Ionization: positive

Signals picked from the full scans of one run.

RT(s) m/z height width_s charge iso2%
473 505.852 3.9e3 5 2 -
473 762.605 3.7e3 3 - -
473 733.553 2.9e3 21 - -
474 99.513 9.0e3 23 - -
474 503.374 4.6e3 10 2 -
474 484.476 4.3e3 4 1 -
474 728.565 4.0e3 14 - -
474 230.141 2.4e3 4 - -
474 566.461 9.7e3 2 1 -
474 571.419 4.2e3 3 - -
474 769.565 2.9e3 3 - -
475 706.589 3.3e3 18 - -
475 337.105 3.3e3 36 - -
475 483.838 2.8e3 9 - -
476 522.435 1.0e4 2 1 -
476 527.393 9.2e3 3 1 -
476 709.494 3.8e3 79 - -
476 143.959 8.1e3 24 - -
476 744.567 4.4e3 2 - -
476 846.528 3.1e3 7 - -
476 236.073 5.3e3 17 - -
476 603.535 5.0e3 17 - -
476 486.822 2.5e3 37 - -
476 900.658 2.4e3 5 1 -
477 478.411 8.7e3 3 1 -
477 217.104 8.3e3 5 - -
477 461.384 5.1e3 3 - -
477 145.954 3.6e3 24 - -
477 189.113 3.0e3 76 - -
477 284.910 2.5e3 8 - -
477 889.526 6.4e3 25 - -
477 242.282 3.2e3 5 - -
477 328.320 3.0e3 3 - -
477 417.357 1.7e4 3 - -
477 125.085 1.0e4 15 - -
477 462.413 7.2e3 3 1 -
477 428.335 6.5e3 11 - -
477 186.981 6.4e3 24 - -
477 247.167 4.5e3 11 - -
477 434.384 3.6e3 3 1 -
477 151.095 2.3e3 8 - -
478 418.388 1.0e4 3 1 -
478 472.364 5.7e3 12 - -
478 744.556 4.7e3 3 - -
478 351.287 2.0e4 3 1 -
478 184.986 1.6e4 24 - -
478 140.995 1.2e4 26 - -
478 867.541 3.7e3 34 - -
478 220.023 3.3e3 12 - -
478 226.952 2.4e3 10 - -
479 166.107 4.3e3 4 - -
479 563.416 2.5e3 4 2 -
479 384.311 2.4e3 6 - -
479 516.344 1.1e4 4 1 -
479 604.436 3.1e3 4 - -
479 563.408 2.8e3 3 2 -
479 626.403 3.7e3 2 - -
479 536.408 2.7e3 3 - -
479 230.141 2.5e3 5 - -
479 798.542 3.4e3 11 - -
479 813.611 2.5e3 4 - -
479 327.201 2.4e3 15 - -
480 236.073 5.5e3 7 - -
480 445.336 3.6e3 70 - -
480 393.215 6.2e3 2 - -
480 280.098 6.0e3 11 - -
481 111.021 5.1e3 30 - -
481 762.591 3.8e3 4 - -
481 520.377 1.6e4 4 1 -
481 377.241 1.5e4 3 1 -
481 333.278 1.5e4 3 1 -
481 759.571 1.3e4 46 - -
481 389.197 9.5e3 2 1 41
481 542.358 6.6e3 4 1 -
481 354.286 5.4e3 14 1 -
481 513.215 3.5e3 3 - -
481 772.614 3.3e3 37 1 -
481 562.419 3.1e3 4 - -
481 279.092 1.9e4 106 1 -
481 184.073 1.0e4 62 - -
481 728.581 3.2e3 2 - -
481 553.724 2.3e3 3 3 -
482 824.551 3.1e3 4 - -
482 591.385 2.7e3 2 - -
482 422.301 6.0e3 5 1 -
482 360.321 2.3e3 5 - -
482 680.530 3.1e3 5 1 -
482 147.933 2.9e3 24 - -
482 733.441 2.3e3 2 - -
483 217.104 7.7e3 3 - -
483 540.703 2.7e3 3 3 -
483 539.049 2.5e3 3 3 -
483 799.553 2.4e3 2 2 -
483 166.103 3.9e3 3 - -
483 561.409 2.5e3 8 - -
483 593.398 2.4e3 3 3 -
484 777.544 4.2e3 2 2 -
484 280.098 3.4e3 21 - -
484 526.025 3.4e3 3 3 -
484 636.505 3.1e3 8 1 -
484 524.380 2.9e3 2 - -
484 780.021 2.5e3 2 - -
484 524.372 2.6e3 2 3 -
484 591.748 2.4e3 3 3 -
484 577.070 3.6e3 3 - -
484 578.724 3.4e3 3 3 -
484 641.130 2.9e3 2 1 -
484 511.687 2.6e3 2 - -
484 147.930 2.6e3 2 - -
485 756.033 4.6e3 3 - -
485 758.008 3.4e3 3 1 -
485 592.480 3.0e3 11 - -
485 509.699 2.6e3 2 3 -
485 564.437 5.6e3 4 1 -
485 562.402 3.5e3 3 3 -
485 147.933 3.0e3 3 - -
485 564.049 2.9e3 3 - -
485 364.258 2.4e3 5 - -
486 844.524 1.1e4 14 1 -
486 913.526 9.9e3 15 1 -
486 586.420 9.1e3 3 1 -
486 104.107 6.2e3 15 - -
486 560.407 5.9e3 5 - -
486 873.540 5.9e3 6 - -
486 597.433 3.0e3 6 - -
486 659.375 2.4e3 2 - -
486 769.477 6.8e3 3 - -
486 437.190 6.6e3 6 - -
486 774.540 5.3e3 28 - -
486 158.964 4.6e3 9 - -
486 792.491 4.4e3 7 - -
486 226.952 4.3e3 25 - -
486 372.291 4.2e3 6 1 -
486 821.525 3.4e3 21 - -
486 517.125 3.1e3 2 - -
486 849.551 2.4e3 3 - -
486 270.282 2.3e3 5 - -
486 796.518 8.1e3 17 - -
486 733.523 6.8e3 3 2 -
486 735.995 5.1e3 3 2 -
486 738.477 3.4e3 3 2 -
486 798.537 3.3e3 2 - -
486 449.139 2.6e3 2 - -
486 750.535 5.5e3 21 - -
486 466.533 4.3e3 3 1 -
486 863.509 2.5e3 36 - -
486 815.043 2.4e3 3 - -
487 547.721 3.8e3 3 3 -
487 403.257 3.5e3 2 - -
487 813.066 3.5e3 3 - -
487 166.107 2.8e3 3 - -
487 711.506 1.3e4 3 2 -
487 713.982 7.9e3 3 2 -
487 549.376 3.8e3 3 3 -
487 540.534 1.2e4 4 1 -
487 791.053 6.1e3 3 - -
487 520.370 4.1e3 3 - -
487 793.030 4.0e3 3 1 -
487 534.700 3.9e3 2 3 -
487 533.046 3.8e3 2 - -
487 716.461 3.4e3 4 2 -
488 546.392 3.9e3 7 1 -
488 548.451 3.4e3 10 - -
488 534.694 3.1e3 3 3 -
488 520.024 2.3e3 9 - -
488 689.493 1.5e4 3 2 -
488 691.969 9.5e3 3 2 -
488 383.313 3.8e3 3 1 -
488 796.008 3.0e3 3 - -
488 339.182 9.6e3 4 1 35
488 791.552 8.8e3 4 - -
488 795.506 6.9e3 4 - -
488 553.407 6.0e3 8 1 -
488 339.287 5.8e3 3 - -
488 747.488 2.4e3 4 - -
488 568.371 2.4e3 4 - -
489 413.266 1.5e4 13 1 -
489 816.578 1.0e4 3 1 -
489 769.039 8.2e3 3 1 -
489 876.570 7.9e3 6 1 -
489 771.015 6.4e3 3 1 -
489 694.447 5.8e3 3 2 -
489 836.615 5.4e3 4 1 -
489 602.452 5.0e3 3 - -
489 560.410 4.8e3 3 - -
489 743.539 3.5e3 3 - -
489 922.557 3.1e3 7 - -
489 610.417 2.9e3 3 - -
489 806.854 2.9e3 3 - -
489 364.263 2.3e3 15 - -
489 782.851 1.8e4 2 - -
489 850.552 1.8e4 6 1 27
489 872.537 1.6e4 6 - -
489 265.253 1.5e4 4 - -
489 509.382 1.5e4 8 1 -
489 846.524 1.3e4 6 1 -
489 666.482 1.2e4 6 - -
489 740.544 1.2e4 4 - -
489 804.839 1.2e4 2 - -
489 741.543 1.2e4 2 - -
